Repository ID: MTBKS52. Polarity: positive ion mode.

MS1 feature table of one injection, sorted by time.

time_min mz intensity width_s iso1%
7.69 267.113 1.1e1 4 -
7.70 114.965 1.0e1 4 -
7.70 130.003 9.1e0 8 -
7.71 186.957 5.6e1 8 -
7.71 269.078 3.9e1 5 -
7.71 162.135 2.2e1 4 -
7.73 154.983 1.8e1 6 -
7.73 112.959 1.5e1 4 -
7.73 143.954 1.3e1 4 -
7.74 126.955 9.4e0 5 -
7.77 110.016 3.3e1 9 -
7.78 111.982 2.9e1 7 -
7.79 186.952 5.2e1 5 -
7.79 117.934 9.1e0 6 -
7.79 112.511 9.0e0 8 -
7.80 171.985 1.4e1 5 -
7.81 141.960 4.5e1 11 -
7.82 115.964 2.2e1 27 -
7.82 112.955 2.0e1 3 -
7.84 139.985 1.9e1 9 -
7.84 236.942 1.0e1 4 -
7.86 171.988 1.2e1 8 -
7.86 128.948 6.6e1 6 10
7.86 186.955 5.2e1 6 -
7.87 114.968 1.5e1 7 -
7.89 157.996 1.7e1 4 -
7.89 124.957 1.1e1 3 -
7.91 257.225 1.9e1 4 -
7.91 184.985 1.3e1 4 -
7.92 607.302 2.9e1 3 -
7.92 140.991 1.2e1 6 -
7.93 567.306 5.6e1 5 31
7.93 139.979 1.6e1 7 -
7.93 303.881 1.1e1 4 -
7.94 602.326 1.4e1 4 -
7.95 299.239 1.3e1 5 -
7.95 117.930 8.1e0 5 -
7.97 551.305 8.1e0 4 -
8.02 128.950 6.7e1 9 -
8.02 156.977 1.3e1 7 -
8.02 157.073 7.4e0 5 -
8.03 112.953 2.0e1 3 -
8.08 241.881 1.7e1 8 -
8.08 149.949 1.2e1 6 -
8.09 141.959 4.8e1 17 -
8.11 139.988 1.9e1 8 -
8.11 157.080 8.1e0 4 -
8.13 149.021 1.6e1 3 -
8.18 169.977 2.2e1 5 -
8.18 159.968 1.4e1 4 -
8.18 149.948 1.0e1 5 -
8.20 182.966 1.2e1 4 -
8.21 114.963 1.4e1 5 -
8.21 112.512 8.1e0 10 -
8.22 143.957 1.7e1 9 -
8.22 157.082 7.5e0 5 -
8.24 186.952 5.5e1 6 -
8.24 171.987 1.6e1 4 -
8.24 159.961 1.3e1 4 -
8.24 100.008 1.2e1 4 -
8.26 110.014 2.4e1 5 -
8.30 115.963 1.8e1 4 -
8.30 112.958 1.8e1 7 -
8.30 113.013 1.0e1 5 -
8.31 140.994 1.1e1 3 -
8.32 111.516 1.3e1 2 -
8.32 114.970 1.2e1 8 -
8.34 143.959 1.8e1 5 -
8.34 154.995 1.5e1 5 -
8.34 236.943 8.1e0 3 -
8.35 241.879 1.7e1 4 -
8.35 171.986 1.4e1 5 -
8.36 159.961 2.0e1 4 -
8.41 111.981 2.7e1 15 -
8.42 115.965 1.7e1 5 -
8.42 169.971 1.5e1 3 -
8.43 112.952 2.2e1 3 -
8.43 258.880 1.4e1 5 -
8.43 112.514 8.1e0 7 -
8.44 139.982 1.9e1 3 -
8.44 158.000 1.8e1 14 -
8.45 145.927 1.3e1 8 -
8.45 140.997 9.1e0 4 -
8.46 186.953 5.1e1 5 -
8.46 145.930 2.4e1 5 -
8.46 115.961 1.6e1 3 -
8.47 141.959 4.7e1 15 -
8.47 149.947 1.4e1 4 -
8.48 112.518 1.0e1 5 -
8.49 100.507 2.6e1 19 -
8.49 169.976 1.8e1 6 -
8.49 114.969 1.5e1 4 -
8.49 159.962 1.3e1 5 -
8.49 157.083 1.0e1 3 -
8.50 223.982 9.0e0 4 -
8.51 111.978 2.9e1 4 -
8.52 171.989 1.5e1 7 -
8.52 165.986 1.0e1 3 -
8.54 100.011 9.1e0 5 -
8.54 139.026 8.1e0 3 -
8.56 258.886 1.4e1 4 -
8.57 156.967 1.4e1 5 -
8.58 115.963 2.1e1 7 -
8.63 265.101 2.3e1 6 -
8.63 171.987 1.1e1 4 -
8.63 165.985 8.1e0 4 -
8.64 149.953 1.1e1 8 -
8.65 159.959 1.9e1 6 -
8.66 140.993 1.4e1 4 -
8.66 102.029 1.0e1 8 -
8.67 157.996 1.4e1 6 -
8.67 171.992 1.1e1 7 -
8.67 112.514 9.0e0 3 -
8.68 169.977 1.6e1 3 -
8.68 124.955 7.1e0 7 -
8.69 149.947 8.8e0 8 -
8.71 114.966 1.3e1 8 -
8.74 117.961 9.1e0 6 -
8.74 169.975 1.9e1 3 -
8.75 186.953 5.2e1 9 -
8.75 182.984 8.1e0 4 -
8.76 157.082 1.1e1 6 -
8.76 113.009 9.0e0 5 -
8.78 258.878 1.2e1 3 -
8.79 303.885 9.1e0 4 -
8.79 100.011 8.1e0 7 -
8.81 139.983 2.2e1 4 -
8.81 184.982 1.5e1 8 -
8.82 158.000 1.4e1 6 -
8.82 156.962 1.4e1 4 -
8.83 159.963 1.4e1 12 -
8.84 157.077 1.6e1 7 -
8.85 110.015 3.4e1 61 -
8.86 112.955 2.7e1 14 -
8.87 140.987 1.4e1 5 -
8.88 110.019 2.2e1 5 -
8.88 236.938 1.1e1 5 -
8.88 102.021 8.1e0 4 -
8.90 130.003 9.1e0 9 -
8.90 141.957 5.2e1 40 -
8.90 241.875 1.5e1 4 -
8.94 111.519 1.5e1 4 -
8.96 157.995 1.3e1 5 -
8.99 128.950 6.5e1 42 -
9.01 145.933 1.6e1 5 -
9.01 144.987 8.1e0 3 -
9.01 113.963 6.5e1 103 13
9.02 111.522 1.4e1 3 -
9.03 149.021 7.4e0 3 -
9.05 111.979 2.1e1 3 -
9.05 157.080 1.5e1 5 -
9.06 267.122 5.5e1 4 -
9.06 795.322 4.2e1 4 -
9.06 154.985 1.8e1 10 -
9.07 121.063 6.3e1 6 -
9.07 425.132 3.4e1 3 -
9.07 405.211 2.4e1 3 -
9.07 369.162 2.0e1 7 -
9.07 169.975 1.9e1 10 -
9.07 241.885 1.7e1 4 -
9.07 126.960 7.1e0 3 -
9.07 410.159 6.1e1 4 -
9.07 404.202 5.9e1 7 -
9.07 796.337 3.1e1 4 -
9.07 140.993 9.9e0 7 -
9.08 466.222 5.0e1 4 -
9.08 157.998 1.5e1 9 -
9.08 147.069 1.5e1 4 -
9.10 111.518 1.9e1 6 -
9.10 159.964 1.4e1 6 -
9.11 241.879 2.2e1 6 -
9.11 171.993 1.8e1 10 -
9.11 106.072 1.2e1 7 -
9.12 102.027 7.1e0 5 -
9.12 186.955 5.5e1 34 -
9.12 128.952 5.3e1 8 -
9.12 157.087 9.1e0 4 -
9.13 139.987 1.8e1 10 -
9.14 433.240 4.8e1 6 -
9.14 143.954 1.9e1 9 -
9.15 142.982 8.7e0 4 -
9.15 140.989 8.1e0 4 -
9.16 126.962 1.0e1 3 -
9.16 117.960 9.1e0 4 -
9.17 182.988 7.3e0 5 -
9.18 112.956 2.0e1 8 -
9.21 100.007 7.6e0 11 -
9.22 111.982 2.4e1 18 -
9.22 241.885 1.6e1 5 -
9.23 410.157 4.4e1 6 -
9.23 121.059 2.0e1 5 -
9.23 112.515 9.1e0 12 -
9.24 113.011 9.1e0 5 -
9.25 130.002 8.1e0 7 -
9.26 433.236 4.2e1 3 -
9.26 156.979 1.5e1 5 -
9.27 128.950 5.7e1 14 -
9.27 169.974 1.6e1 7 -
9.28 117.955 8.1e0 5 -
9.28 101.066 8.1e0 4 -
9.28 158.000 1.7e1 6 -
9.30 139.984 2.8e1 2 -
9.30 241.881 2.0e1 5 -
9.30 126.951 9.1e0 5 -
9.31 182.976 1.1e1 7 -
9.31 159.971 1.1e1 5 -
9.32 115.963 2.1e1 13 -
9.32 171.993 9.1e0 4 -
9.33 143.957 1.7e1 6 -
9.33 112.511 9.0e0 6 -
9.34 184.978 1.3e1 5 -
9.35 111.978 2.3e1 7 -
9.35 154.990 1.7e1 3 -
9.35 169.978 1.4e1 5 -
9.35 112.515 1.4e1 4 -
9.36 101.073 1.0e1 4 -
9.37 236.930 7.1e0 9 -
9.38 258.880 1.0e1 5 -
9.39 140.993 1.2e1 15 -
9.39 115.966 2.8e1 6 -
9.39 113.012 1.0e1 9 -
9.39 165.983 8.6e0 3 -
9.40 186.956 5.7e1 16 -
9.43 111.517 2.2e1 11 -
9.45 145.929 1.5e1 6 -
9.46 157.079 1.1e1 7 -
9.47 143.071 9.1e0 2 -
9.48 115.963 1.8e1 6 -
9.48 182.978 1.5e1 3 -
9.48 124.953 7.1e0 3 -
9.48 117.960 7.1e0 5 -
9.49 154.990 1.5e1 6 -
9.50 128.945 3.5e1 4 -
9.50 159.960 1.6e1 11 -
9.50 143.955 1.8e1 5 -
9.50 112.514 1.0e1 4 -
9.51 113.018 8.3e0 4 -
9.52 171.993 1.3e1 11 -
9.54 128.952 4.7e1 6 -
9.54 169.980 1.4e1 3 -
9.54 110.517 1.0e1 3 -
9.55 111.516 1.3e1 5 -
9.56 149.945 8.1e0 4 -
9.59 156.969 1.3e1 6 -
9.60 113.012 1.2e1 6 -
9.60 102.029 8.1e0 5 -
9.61 333.194 8.1e0 3 -
9.61 128.949 5.6e1 4 -
9.62 114.968 1.1e1 6 -
9.62 165.979 9.1e0 4 -
9.63 184.984 2.1e1 7 -
9.64 241.886 2.0e1 10 -
9.64 157.080 1.1e1 5 -
9.66 130.967 5.4e1 7 -
9.66 115.964 2.0e1 10 -
9.66 117.955 1.0e1 5 -
9.67 141.957 5.0e1 6 -
9.67 140.987 1.1e1 4 -
9.67 111.979 2.2e1 6 -
9.67 154.987 1.8e1 5 -
9.70 137.968 1.0e1 5 -
9.70 130.001 7.1e0 4 -
9.72 184.984 1.7e1 3 -
9.72 145.927 1.1e1 3 -
9.72 171.998 9.1e0 5 -
9.72 111.983 1.7e1 6 -
9.73 140.991 1.3e1 3 -
9.74 158.000 1.4e1 4 -
9.77 115.963 2.2e1 10 -
9.78 184.981 1.9e1 4 -
9.78 100.507 3.2e1 26 -
9.78 169.975 1.6e1 4 -
9.78 171.987 1.4e1 6 -
9.79 186.959 4.9e1 4 -
9.80 128.950 5.0e1 40 -
9.80 112.516 9.1e0 6 -
9.81 141.961 5.1e1 6 -
9.81 130.966 4.4e1 33 -
9.81 242.887 8.1e0 6 -
9.82 137.962 7.3e0 3 -
9.83 241.879 1.8e1 8 -
9.87 112.512 8.1e0 7 -
9.89 114.969 1.2e1 3 -
9.90 113.016 1.1e1 8 -
9.91 111.518 2.0e1 19 -
9.91 100.011 8.1e0 4 -
9.92 115.967 1.8e1 3 -
9.93 102.029 9.1e0 5 -
9.94 186.954 4.4e1 6 -
9.95 143.955 2.0e1 8 -
9.95 111.515 1.8e1 6 -
10.00 110.016 3.6e1 72 -
10.00 446.250 2.7e1 7 -
10.00 437.186 1.3e1 4 -
10.00 112.518 1.0e1 4 -
10.00 415.204 2.3e1 5 -
10.01 111.982 2.4e1 10 -
10.01 144.976 1.0e1 6 -
10.02 145.927 9.8e0 6 -
10.02 102.026 7.1e0 6 -
10.03 111.979 1.9e1 8 -
10.03 100.009 9.8e0 8 -
10.05 169.976 1.5e1 4 -
10.05 128.953 5.0e1 12 -
10.07 112.518 1.1e1 4 -
10.08 171.993 1.2e1 10 -
10.11 158.004 1.2e1 3 -
10.12 115.967 2.2e1 6 -
10.12 113.009 1.2e1 6 -
10.13 415.221 1.4e1 5 -
10.13 145.957 1.0e1 6 -
10.13 101.068 9.1e0 9 -
10.14 112.514 1.2e1 6 -
10.16 113.014 1.5e1 9 -
10.16 360.304 1.0e1 4 -
10.16 186.954 4.4e1 6 -
10.17 100.006 1.0e1 4 -
10.18 141.958 4.8e1 6 17
10.18 731.273 1.3e1 3 -
10.19 337.234 6.7e1 9 -
10.19 126.955 9.1e0 6 -
10.20 346.293 3.5e1 5 -
10.20 143.065 1.0e1 3 -
10.21 115.964 2.3e1 15 -
10.21 699.343 6.6e1 4 -
10.21 111.978 2.1e1 9 -
10.21 159.963 1.2e1 4 -
10.21 261.217 1.0e1 3 -
10.22 700.355 2.8e1 4 -
10.22 730.285 1.9e1 3 -
10.23 730.267 3.1e1 5 -
10.23 732.250 7.1e0 5 -
10.24 156.967 1.4e1 4 -
10.26 111.982 1.9e1 16 -
10.26 241.884 1.8e1 5 -
10.27 139.987 2.6e1 6 -
10.27 143.957 2.3e1 4 -
10.27 360.300 1.1e1 4 -
10.28 381.262 3.4e1 7 -
10.29 141.959 4.5e1 5 -
10.30 158.005 1.4e1 3 -
10.31 114.972 7.9e0 6 -
10.32 476.266 6.2e1 6 -
10.32 139.985 3.2e1 13 -
10.33 337.231 4.6e1 6 -
10.34 112.953 1.4e1 7 -
10.36 186.957 4.6e1 3 -
10.36 110.018 2.8e1 7 -
10.36 100.507 2.7e1 10 -
10.37 519.318 6.6e1 5 -
10.38 381.255 2.8e1 10 -
10.38 241.884 2.1e1 4 -
10.38 452.251 8.1e0 4 -
10.39 128.951 3.7e1 3 -
10.39 111.519 2.8e1 4 -
10.40 519.324 6.2e1 9 -
10.40 241.877 1.7e1 11 -
10.41 157.078 1.3e1 7 -
10.43 130.963 3.4e1 14 -
10.43 497.299 1.5e1 8 -
10.43 113.016 1.1e1 3 -
10.43 112.514 1.1e1 6 -
10.44 130.967 3.6e1 10 -
10.45 115.966 2.6e1 4 -
10.45 169.975 1.4e1 5 -
10.45 172.978 8.1e0 5 -
10.47 100.008 8.1e0 10 -
10.48 353.263 6.2e1 10 -
10.49 335.250 3.0e1 8 -
10.49 184.987 2.0e1 3 -
10.49 158.003 1.3e1 5 -
10.50 694.390 3.2e1 7 -
10.51 141.962 5.4e1 3 -
10.51 731.278 1.9e1 6 -
10.51 154.983 1.3e1 4 -
10.52 159.961 1.1e1 3 -
10.52 114.074 8.1e0 3 -
10.53 143.954 2.1e1 8 -
10.53 367.135 1.7e1 2 -
10.53 261.217 1.1e1 6 -
10.54 694.402 2.8e1 3 -
10.54 113.015 1.0e1 6 -
10.54 241.881 1.6e1 4 -
10.55 700.351 2.4e1 3 -
10.55 143.959 2.1e1 7 -
10.55 497.298 1.4e1 5 -
10.56 112.517 1.6e1 5 -
10.56 182.974 1.5e1 4 -
10.57 100.507 3.7e1 17 -
10.57 111.516 2.3e1 10 -
10.57 143.071 9.1e0 6 -
10.59 477.278 2.8e1 9 -
10.59 114.968 1.0e1 5 -
10.61 128.951 5.0e1 11 -
10.61 241.876 1.4e1 5 -
10.61 303.878 9.1e0 6 -
10.62 112.016 6.5e1 3 -
10.62 111.520 2.2e1 3 -
10.62 159.966 1.5e1 4 -
10.63 158.001 1.4e1 6 -
